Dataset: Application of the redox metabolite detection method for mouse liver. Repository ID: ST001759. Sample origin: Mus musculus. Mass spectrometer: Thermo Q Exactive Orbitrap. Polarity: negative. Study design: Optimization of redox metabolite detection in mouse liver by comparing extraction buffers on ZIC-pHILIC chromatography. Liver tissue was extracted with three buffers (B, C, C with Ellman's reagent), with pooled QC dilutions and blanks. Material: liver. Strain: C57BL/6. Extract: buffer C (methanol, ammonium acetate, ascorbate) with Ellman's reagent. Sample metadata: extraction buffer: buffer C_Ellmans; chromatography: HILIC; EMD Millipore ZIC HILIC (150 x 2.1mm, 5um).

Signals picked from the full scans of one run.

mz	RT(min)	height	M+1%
844.897	3.48	2.0e5	-
142.051	3.48	1.3e5	-
344.036	3.48	1.0e5	-
153.989	3.48	7.1e4	-
302.967	3.48	6.9e4	-
92.014	3.48	6.7e4	-
225.186	3.48	6.6e4	-
822.914	3.50	5.1e5	-
156.959	3.50	4.6e5	-
291.957	3.50	2.6e5	-
257.959	3.50	1.6e5	-
135.030	3.50	1.6e5	-
185.961	3.50	1.4e5	-
309.102	3.50	1.3e5	-
395.023	3.50	1.2e5	-
335.135	3.50	1.1e5	-
363.573	3.50	9.4e4	-
258.031	3.50	7.0e4	-
379.006	3.50	5.8e4	-
531.944	3.52	2.5e5	16
481.973	3.52	1.8e5	-
115.076	3.53	4.3e5	-
432.921	3.53	1.5e5	-
233.977	3.53	1.4e5	-
394.757	3.53	1.0e5	-
343.968	3.53	1.0e5	-
395.170	3.53	8.2e4	-
662.125	3.55	4.9e4	-
233.155	3.55	1.9e5	-
258.012	3.55	1.5e5	-
417.951	3.55	1.3e5	-
618.957	3.55	1.3e5	-
472.942	3.55	9.8e4	-
229.058	3.55	9.7e4	-
689.156	3.57	7.4e4	-
258.004	3.58	4.8e5	-
494.891	3.58	4.5e5	-
813.926	3.58	3.0e5	-
257.869	3.58	1.8e5	-
115.040	3.58	1.6e5	-
89.024	3.60	3.8e5	-
197.977	3.60	3.7e5	-
136.004	3.60	3.2e5	-
257.873	3.63	3.5e5	-
353.974	3.63	2.2e5	-
307.003	3.65	4.3e5	-
259.963	3.68	5.5e5	-
395.174	3.68	2.7e5	-
275.987	3.70	4.6e5	-
395.995	3.72	3.5e5	-
307.003	3.72	6.3e5	-
350.964	3.72	4.9e5	-
394.756	3.72	3.9e5	-
310.977	3.72	3.7e5	-
108.004	3.80	5.9e5	-
394.756	3.85	5.8e5	-
395.995	3.96	4.6e5	-
255.527	3.99	2.3e5	-
394.757	4.02	5.9e5	-
253.218	4.12	5.9e5	-
279.233	4.12	3.8e5	-
339.200	4.12	3.8e5	-
395.176	4.12	3.7e5	-
262.977	4.14	3.2e5	-
307.003	4.16	3.0e5	-
394.909	4.16	2.7e5	-
234.985	4.16	1.9e5	-
395.008	4.19	4.6e5	-
165.019	4.19	3.0e5	-
345.001	4.19	1.6e5	-
297.048	4.19	1.6e5	-
244.007	4.19	1.4e5	-
813.927	4.21	5.3e5	-
661.123	4.21	2.7e5	-
427.941	4.21	1.9e5	-
461.983	4.21	1.8e5	-
395.031	4.21	1.4e5	-
269.249	4.23	2.2e5	-
311.169	4.24	5.7e5	-
265.148	4.24	5.2e5	-
121.030	4.24	4.4e5	-
293.178	4.24	3.7e5	-
307.004	4.24	1.9e5	-
135.030	4.24	1.7e5	-
395.016	4.24	1.4e5	-
249.063	4.24	1.3e5	-
171.103	4.26	1.4e5	-
322.989	4.26	9.6e4	-
689.156	4.26	7.9e4	-
399.961	4.26	7.8e4	-
261.150	4.29	1.1e5	-
280.236	4.29	1.0e5	-
662.126	4.29	9.0e4	-
117.019	4.31	2.5e5	-
506.949	4.31	2.4e5	24
286.920	4.31	1.4e5	-
254.698	4.31	9.1e4	-
531.944	4.33	2.7e5	-
481.973	4.33	2.2e5	-
828.897	4.34	1.4e5	-
432.921	4.34	1.4e5	-
395.023	4.34	1.2e5	-
73.030	4.34	1.1e5	-
110.976	4.34	1.0e5	-
105.020	4.34	9.5e4	-
395.180	4.34	7.8e4	-
395.054	4.34	7.2e4	-
115.076	4.36	4.4e5	-
584.978	4.36	2.9e5	26
197.032	4.36	1.2e5	-
110.025	4.36	1.0e5	-
418.943	4.36	9.3e4	-
472.942	4.36	8.4e4	-
278.984	4.36	7.7e4	-
111.009	4.36	7.6e4	-
325.096	4.36	5.6e4	-
239.140	4.36	5.2e4	-
249.150	4.36	5.0e4	-
241.217	4.39	4.2e5	-
345.088	4.39	1.3e5	-
213.186	4.39	1.0e5	-
241.974	4.39	8.5e4	-
200.174	4.39	7.5e4	-
257.952	4.39	6.6e4	-
250.145	4.39	4.8e4	-
115.040	4.41	1.4e5	-
459.328	4.41	7.5e4	-
395.037	4.41	5.6e4	-
818.560	4.43	1.4e5	-
223.028	4.43	8.7e4	-
344.036	4.43	4.2e4	-
398.968	4.46	3.5e5	-
87.885	4.46	3.4e5	-
834.905	4.46	2.0e5	-
372.957	4.46	1.8e5	-
232.993	4.46	1.7e5	-
395.995	4.46	1.7e5	-
256.974	4.46	1.3e5	-
87.996	4.46	1.2e5	-
394.757	4.46	1.2e5	-
842.560	4.46	9.9e4	-
335.017	4.46	8.2e4	-
227.072	4.46	7.9e4	-
111.994	4.46	7.3e4	-
172.958	4.46	7.3e4	-
395.169	4.46	7.2e4	-
277.943	4.46	6.3e4	-
322.988	4.46	6.1e4	-
395.940	4.48	6.6e4	-
259.970	4.48	3.8e4	-
282.252	4.48	3.4e5	-
257.970	4.48	3.2e5	-
151.040	4.48	1.5e5	-
157.087	4.48	1.1e5	-
394.878	4.48	8.3e4	-
249.149	4.48	7.7e4	-
305.979	4.48	6.1e4	-
78.906	4.48	5.7e4	-
462.985	4.48	4.1e4	-
309.280	4.48	4.0e4	-
153.992	4.53	2.9e5	-
270.043	4.53	2.1e5	-
563.987	4.53	1.1e5	-
309.174	4.53	4.7e4	-
244.986	4.53	4.6e4	-
257.240	4.53	4.1e4	-
254.221	4.56	1.4e5	-
255.032	4.56	5.7e4	-
313.165	4.56	5.4e4	-
140.982	4.58	3.8e5	-
254.698	4.58	3.1e5	-
126.986	4.58	3.0e5	-
101.061	4.58	2.5e5	-
166.054	4.58	2.3e5	-
130.051	4.58	1.5e5	-
200.010	4.58	1.4e5	-
344.036	4.58	1.0e5	-
113.024	4.58	8.9e4	-
395.015	4.58	7.4e4	-
234.969	4.58	7.4e4	-
277.944	4.58	7.1e4	-
532.947	4.58	7.0e4	-
235.121	4.58	7.0e4	-
122.001	4.58	6.8e4	-
278.983	4.58	6.8e4	-
108.004	4.58	6.6e4	-
425.125	4.58	5.8e4	-
226.009	4.58	5.8e4	-
161.009	4.58	5.2e4	-
395.008	4.61	1.7e5	-
284.268	4.61	1.3e5	-
428.933	4.61	1.2e5	-
187.022	4.61	1.1e5	-
394.758	4.61	9.5e4	-
556.327	4.61	7.1e4	-
167.005	4.61	7.0e4	-
424.968	4.61	6.5e4	-
394.901	4.61	6.2e4	-
352.982	4.61	6.0e4	-
472.942	4.61	5.6e4	-
290.013	4.61	4.7e4	-
319.003	4.63	3.7e5	-
217.020	4.63	3.5e5	-
530.018	4.63	3.1e5	20
106.996	4.63	3.1e5	-
196.041	4.63	1.9e5	-
316.040	4.63	1.3e5	-
123.009	4.63	1.1e5	-
197.032	4.63	1.0e5	-
168.014	4.63	8.6e4	-
271.035	4.63	5.8e4	-
586.983	4.63	5.6e4	-
385.980	4.63	4.5e4	-
458.902	4.63	4.4e4	-
450.000	4.63	4.3e4	-
426.993	4.65	3.9e4	-
205.160	4.66	1.1e5	-
182.054	4.66	1.1e5	-
114.936	4.66	8.6e4	-
92.022	4.66	8.1e4	-
154.981	4.66	8.1e4	-
172.958	4.66	7.7e4	-
185.155	4.66	7.6e4	-
629.151	4.66	7.6e4	-
781.956	4.66	7.4e4	-
266.152	4.66	4.8e4	-
163.040	4.66	4.7e4	-
122.033	4.66	3.8e4	-
199.018	4.68	3.8e5	-
170.020	4.68	3.1e5	-
246.024	4.68	9.3e4	-
135.045	4.68	7.9e4	-
278.012	4.68	7.7e4	-
163.062	4.68	6.2e4	-
514.284	4.68	5.7e4	-
311.995	4.68	4.0e4	-
564.991	4.68	4.0e4	-
592.003	4.68	3.9e4	-
533.939	4.68	3.8e4	-
562.995	4.71	1.9e5	-
425.989	4.71	1.8e5	-
112.052	4.71	1.3e5	-
416.093	4.71	1.1e5	24
95.014	4.71	1.1e5	-
74.991	4.71	8.2e4	-
177.979	4.71	7.9e4	-
146.025	4.71	6.3e4	-
400.950	4.71	6.1e4	-
214.987	4.71	5.7e4	-
305.213	4.71	5.5e4	-
157.012	4.71	4.9e4	-
532.014	4.71	4.9e4	-
657.181	4.71	4.2e4	-
364.989	4.73	5.6e5	20
230.008	4.73	5.1e5	-
499.972	4.73	8.1e4	-
760.969	4.73	5.1e5	38
257.970	4.73	2.4e5	-
780.952	4.73	1.8e5	-
239.060	4.73	9.8e4	-
306.967	4.73	9.4e4	-
415.100	4.73	8.5e4	-
111.994	4.73	8.4e4	-
174.002	4.73	8.4e4	-
247.011	4.73	7.6e4	-
168.014	4.73	6.2e4	-
150.002	4.73	5.8e4	-
293.024	4.73	5.7e4	-
395.174	4.73	5.0e4	-
259.970	4.73	4.4e4	-
129.019	4.76	4.1e5	-
384.975	4.76	2.4e5	19
395.000	4.76	2.2e5	-
199.022	4.76	1.2e5	-
135.030	4.76	1.1e5	-
707.145	4.76	8.8e4	-
274.998	4.76	7.9e4	-
105.936	4.76	7.0e4	-
167.021	4.76	6.9e4	-
172.143	4.76	6.8e4	-
168.984	4.76	6.7e4	-
395.053	4.76	5.9e4	-
113.061	4.76	5.7e4	-
320.007	4.76	5.6e4	-
134.007	4.76	3.8e4	-
802.934	4.78	7.2e4	-
133.087	4.78	7.1e4	-
462.919	4.78	6.9e4	-
145.123	4.78	5.7e4	-
175.010	4.78	4.9e4	-
220.147	4.78	4.8e4	-
612.099	4.78	4.7e4	-
239.140	4.78	4.6e4	-
307.003	4.78	4.4e4	-
116.934	4.78	4.0e4	-
414.097	4.80	3.3e5	-
185.155	4.81	9.1e4	-
124.040	4.81	6.6e4	-
255.032	4.81	6.2e4	-
256.237	4.83	4.3e5	-
196.029	4.83	9.8e4	-
266.151	4.83	5.8e4	-
98.025	4.83	5.5e4	-
297.244	4.83	4.2e4	-
241.145	4.83	4.1e4	-
395.054	4.83	3.8e4	-
607.064	4.85	1.4e5	-
553.004	4.85	9.7e4	-
161.009	4.85	7.8e4	-
707.145	4.85	6.8e4	-
154.943	4.85	6.7e4	-
225.186	4.85	6.0e4	-
288.917	4.85	5.7e4	-
828.898	4.85	5.4e4	-
108.004	4.85	5.1e4	-
661.019	4.85	4.8e4	-
495.892	4.85	4.8e4	-
92.022	4.85	4.7e4	-
815.922	4.85	4.7e4	-
675.172	4.85	4.6e4	-
532.946	4.85	4.4e4	-
270.252	4.85	4.1e4	-
305.970	4.87	6.6e4	-
147.045	4.88	1.6e5	-
257.993	4.88	1.4e5	-
96.977	4.88	1.3e5	-
411.109	4.88	1.0e5	-
299.035	4.88	8.0e4	-
279.039	4.88	7.0e4	-
294.180	4.88	6.2e4	-
123.902	4.88	5.4e4	-
87.996	4.88	5.4e4	-
371.066	4.88	4.9e4	-
181.992	4.88	4.9e4	-
163.113	4.88	4.2e4	-
93.019	4.88	4.2e4	-
164.989	4.88	3.8e4	-
411.123	4.90	5.7e4	-
265.044	4.90	4.5e5	19
122.025	4.90	7.2e4	-
171.066	4.90	6.5e4	-
137.967	4.90	6.5e4	-
258.000	4.90	5.8e4	-
131.035	4.90	5.1e4	-
174.099	4.93	2.1e5	-
495.118	4.93	5.3e4	-
171.015	4.93	4.0e4	-
306.058	4.95	2.6e5	-
118.041	4.95	7.2e4	-
112.017	4.95	5.0e4	-
103.999	4.95	4.8e4	-
93.001	4.95	4.4e4	-
487.132	4.98	1.2e5	31
305.037	4.98	7.7e4	-
169.124	4.98	5.0e4	-
259.970	4.98	4.0e4	-
102.056	4.98	3.9e4	-
95.980	5.00	2.0e5	-
257.970	5.00	9.9e4	-
281.018	5.00	6.2e4	-
172.142	5.00	6.0e4	-
683.003	5.00	5.0e4	-
394.756	5.00	4.6e4	-
378.971	5.00	4.3e4	-
136.040	5.00	4.2e4	-
153.992	5.03	1.6e5	-
143.071	5.03	1.0e5	-
116.929	5.03	7.1e4	-
735.176	5.03	4.8e4	-
127.076	5.03	4.5e4	-
113.061	5.03	4.1e4	-
337.206	5.03	4.0e4	-
425.015	5.03	3.8e4	-
89.047	5.05	7.4e4	-
75.009	5.05	6.0e4	-
255.032	5.05	5.5e4	-
295.885	5.05	5.2e4	-
495.892	5.05	4.8e4	-
148.994	5.08	6.0e5	-
260.981	5.08	5.4e5	-
276.988	5.08	4.4e5	-
531.944	5.08	3.9e5	-
395.000	5.08	3.4e5	-
321.985	5.08	2.7e5	-
394.931	5.08	2.5e5	-
257.967	5.08	2.5e5	-
107.991	5.08	2.5e5	-
257.993	5.08	2.2e5	-
398.968	5.08	2.2e5	-
794.940	5.08	2.0e5	-
277.944	5.08	2.0e5	-
93.035	5.08	1.9e5	-
561.992	5.08	1.7e5	-
277.996	5.08	1.7e5	-
87.883	5.08	1.4e5	-
154.963	5.08	1.4e5	-
258.000	5.08	1.2e5	-
230.981	5.08	1.2e5	-
306.967	5.08	9.9e4	-
245.982	5.08	9.8e4	-
